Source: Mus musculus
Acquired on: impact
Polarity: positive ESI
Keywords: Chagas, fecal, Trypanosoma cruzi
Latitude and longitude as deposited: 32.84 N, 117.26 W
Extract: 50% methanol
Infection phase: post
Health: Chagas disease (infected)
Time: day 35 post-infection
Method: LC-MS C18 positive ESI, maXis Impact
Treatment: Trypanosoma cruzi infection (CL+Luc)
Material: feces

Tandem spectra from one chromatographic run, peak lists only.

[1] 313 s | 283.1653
strong (>30%): 206.119 215.125 224.130
medium (5-30%): 81.077 93.077 95.092 105.076 107.091 119.093 131.092 145.107 147.122 159.123 161.138 181.093 183.092 187.094 187.112 189.092 190.099 191.108 196.100 197.110 200.119 203.107 233.135 269.109 271.125

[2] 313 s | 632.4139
strong (>30%): 355.266 447.243 632.415
medium (5-30%): 159.122 161.137 337.255 353.252 356.268 373.279 419.266 429.232 445.229 446.282 448.250 463.239 465.256 466.260 483.266 623.410
weak (<5%): 135.122 371.261 374.278 391.284 410.260 430.235 481.252 536.237 623.909

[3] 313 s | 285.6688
strong (>30%): 206.120 215.124 224.130 233.135
medium (5-30%): 81.077 95.092 98.982 105.076 119.091 131.092 133.107 143.061 145.107 147.123 159.123 161.139 181.094 187.111 190.099 196.100 197.112 200.119 203.066 203.107 205.105 242.140 269.110 271.124

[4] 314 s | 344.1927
strong (>30%): 222.190 239.151
medium (5-30%): 95.092 139.028 155.149 223.174 240.154 240.202 280.175 344.194
weak (<5%): 81.079 91.061 96.052 99.034 105.076 107.092 119.091 133.107 161.137 169.111 175.154 212.150 237.135 238.167 255.145 258.161 263.152 284.169

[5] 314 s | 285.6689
strong (>30%): 206.119 215.125 224.130 233.134
medium (5-30%): 81.078 95.093 105.077 107.092 119.093 133.108 135.122 145.108 147.122 159.122 161.139 178.105 181.096 183.091 187.109 190.099 191.110 196.100 197.112 200.119 203.106 223.122 269.112 271.124

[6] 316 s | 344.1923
strong (>30%): 222.190 239.151
medium (5-30%): 139.027 155.149 187.042 223.176 240.154 240.200 344.192
weak (<5%): 79.062 81.077 88.046 91.062 95.092 96.052 97.017 109.107 111.033 119.091 127.027 161.139 212.149 238.168 241.154 258.158 263.149 280.177 284.173

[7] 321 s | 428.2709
strong (>30%): 355.267
medium (5-30%): 107.093 119.092 133.108 145.107 147.123 159.123 161.138 199.152 213.169 245.158 247.174 261.189 337.257 356.269 373.278 374.282 411.223
weak (<5%): 105.076 121.108 157.106 173.138 207.144 211.154 227.185 259.173 273.189 412.227

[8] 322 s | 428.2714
strong (>30%): 355.267
medium (5-30%): 145.107 147.123 159.123 161.138 199.154 213.169 245.158 247.173 356.271 373.278 411.223 412.228
weak (<5%): 107.092 119.092 121.108 133.107 185.138 211.153 227.146 227.183 254.207 261.188 273.189 337.256 357.273 374.280 393.213

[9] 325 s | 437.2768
strong (>30%): 204.180 267.211 355.267 356.268 409.186 427.195
medium (5-30%): 121.109 125.101 133.106 145.107 147.124 149.103 159.123 161.137 199.154 213.166 227.188 245.158 268.214 276.201 335.190 339.234 340.238 407.174 410.191 411.220 428.197 434.283

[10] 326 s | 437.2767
strong (>30%): 204.179 267.210 355.268 356.271 409.186
medium (5-30%): 107.092 125.104 145.106 147.123 149.102 159.123 161.138 199.152 213.171 227.182 245.155 254.205 276.199 301.157 335.192 339.230 353.200 381.324 407.170 410.191 427.191 428.197 429.228

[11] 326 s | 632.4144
strong (>30%): 355.267 465.255
medium (5-30%): 356.270 373.277 447.244 448.247 466.259 483.266
weak (<5%): 213.168 245.157 299.143 337.257 357.273 374.281 428.274 429.236 467.261 484.269

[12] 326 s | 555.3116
strong (>30%): 555.312
medium (5-30%): 85.036 119.092 122.034 130.092 133.107 144.108 164.043 183.070 189.169 274.115 333.209 334.213
weak (<5%): 91.061 105.076 121.108 130.057 131.077 147.087 147.123 148.102 203.185 231.180 243.152 378.268 394.298 426.271 455.316

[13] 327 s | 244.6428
strong (>30%): 105.077 107.093 170.084 224.130
medium (5-30%): 79.063 81.078 91.061 93.077 97.974 115.985 119.092 131.091 133.107 145.108 147.123 159.121 169.075 177.092 183.090 190.099 193.043 196.099 197.109 203.065 203.107 206.120 215.126 233.133

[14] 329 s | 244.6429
strong (>30%): 97.974 105.076 107.092 145.108 169.077 170.083 206.119 215.125 224.129
medium (5-30%): 79.062 81.077 91.061 93.077 115.984 119.091 131.091 147.121 159.122 177.091 183.092 190.100 193.043 196.099 197.109 203.063 203.107 217.079 233.135

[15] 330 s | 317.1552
strong (>30%): 180.107 240.058
medium (5-30%): 121.095 124.082 138.096 181.111 196.070 204.038 206.053 214.078 222.050 224.064 242.075 258.068
weak (<5%): 105.076 120.088 162.096 166.092 168.037 170.054 178.059 223.053 241.064 243.079

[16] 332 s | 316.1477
strong (>30%): 180.107 240.059
medium (5-30%): 124.082 138.098 181.110 196.069 204.038 206.055 214.079 222.050 224.064 242.075 258.070
weak (<5%): 120.087 121.096 136.118 162.100 166.090 178.060 200.067 223.051 241.062 254.072

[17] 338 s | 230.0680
strong (>30%): 158.066 169.058 202.037 230.067
medium (5-30%): 128.071 129.076 130.036 140.055 147.031 156.088 170.064 174.042 186.041 196.080 197.087 202.073 203.040 204.033 215.045
weak (<5%): 141.075 154.070 159.031 168.049 168.087 175.027 184.025 184.083 212.057

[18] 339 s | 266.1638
strong (>30%): 224.130
medium (5-30%): 95.092 97.974 105.077 107.092 115.987 130.053 131.092 145.107 147.122 149.103 157.106 159.123 169.074 170.085 177.090 183.089 190.099 193.045 197.109 203.066 203.108 206.118 214.117 215.124 217.078 233.134 241.076

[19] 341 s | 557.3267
strong (>30%): 335.225 557.327
medium (5-30%): 85.036 109.109 122.032 130.092 144.108 164.044 274.115 336.230 365.323 380.282 457.332 555.313
weak (<5%): 107.092 121.108 148.105 161.139 189.170 191.185 233.195 242.147 251.206 333.210 396.316 449.262 467.272 495.269

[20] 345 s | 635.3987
strong (>30%): 635.399
medium (5-30%): 563.378 564.381
weak (<5%): 536.236 565.383

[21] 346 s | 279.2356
strong (>30%): 105.077 107.092 147.122 161.138 170.085 177.091 184.099 204.115 225.137 271.125
medium (5-30%): 81.078 91.061 93.076 95.092 109.109 119.092 130.053 133.107 135.123 137.061 144.068 149.138 197.107 203.064 207.058 217.081 231.095 257.110

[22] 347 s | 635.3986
strong (>30%): 635.399
medium (5-30%): 563.378 564.382
weak (<5%): 536.238 565.384

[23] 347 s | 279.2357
strong (>30%): 147.122 177.091 225.137 271.126
medium (5-30%): 81.078 93.077 95.093 105.077 107.091 109.107 119.092 121.106 123.045 130.053 133.107 135.123 143.060 161.137 170.084 171.090 184.098 197.104 204.116 207.058 216.132 217.078 257.111 265.115

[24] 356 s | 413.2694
strong (>30%): 119.092 411.253 413.269
medium (5-30%): 95.092 107.093 109.109 131.090 133.107 135.088 135.123 143.092 145.108 147.122 149.138 159.123 161.137 173.138 191.185 213.170 255.214 335.194 353.204 357.284 367.221 378.341 379.339 395.369 397.316

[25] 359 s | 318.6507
strong (>30%): 222.012 238.044 256.055 264.022 282.033
medium (5-30%): 93.077 95.092 105.076 119.091 131.090 133.107 145.107 147.123 159.122 199.156 202.023 204.003 210.049 213.170 218.019 220.033 239.184 240.027 246.013 254.039 254.205 283.036 300.043

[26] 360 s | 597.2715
strong (>30%): 162.061 297.127 311.143 597.273
medium (5-30%): 146.065 190.055 208.066 298.130 299.140 312.145 313.156 337.256 355.267 356.271 462.270
weak (<5%): 126.029 163.064 191.058 209.069 227.146 253.137 285.127 319.246 338.263 463.275 464.188 523.230 537.254

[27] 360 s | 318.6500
strong (>30%): 238.043 264.022 282.032
medium (5-30%): 93.077 105.076 107.092 119.091 133.107 135.123 145.107 147.123 159.121 161.138 185.137 202.026 204.003 210.047 220.030 222.012 228.058 236.026 239.185 240.024 246.011 247.176 254.037 256.053 300.042

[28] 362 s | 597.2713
strong (>30%): 162.061 297.127 311.143 597.273
medium (5-30%): 146.066 180.106 190.056 208.065 227.148 298.132 299.140 312.145 313.158 337.255 355.265 462.269 463.270
weak (<5%): 126.028 163.063 213.168 279.118 285.128 356.269 367.336 383.329 423.263 464.270 595.353

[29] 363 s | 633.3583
strong (>30%): 633.358
medium (5-30%): 85.036 130.092 144.107 411.255
weak (<5%): 91.061 93.077 117.076 119.092 121.108 122.034 131.092 133.108 135.123 145.108 148.102 159.122 164.043 171.123 183.071 243.151 274.115 412.258 456.312 472.345 504.320 536.238 563.376

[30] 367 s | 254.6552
strong (>30%): 81.078 91.062 93.077 95.093 105.076 107.091 109.107 119.092 121.107 123.045 130.052 133.108 143.060 147.121 161.137 170.084 171.093 177.091 178.100 184.099 189.049 193.044 197.107 203.066 216.132 217.081 225.138 239.100
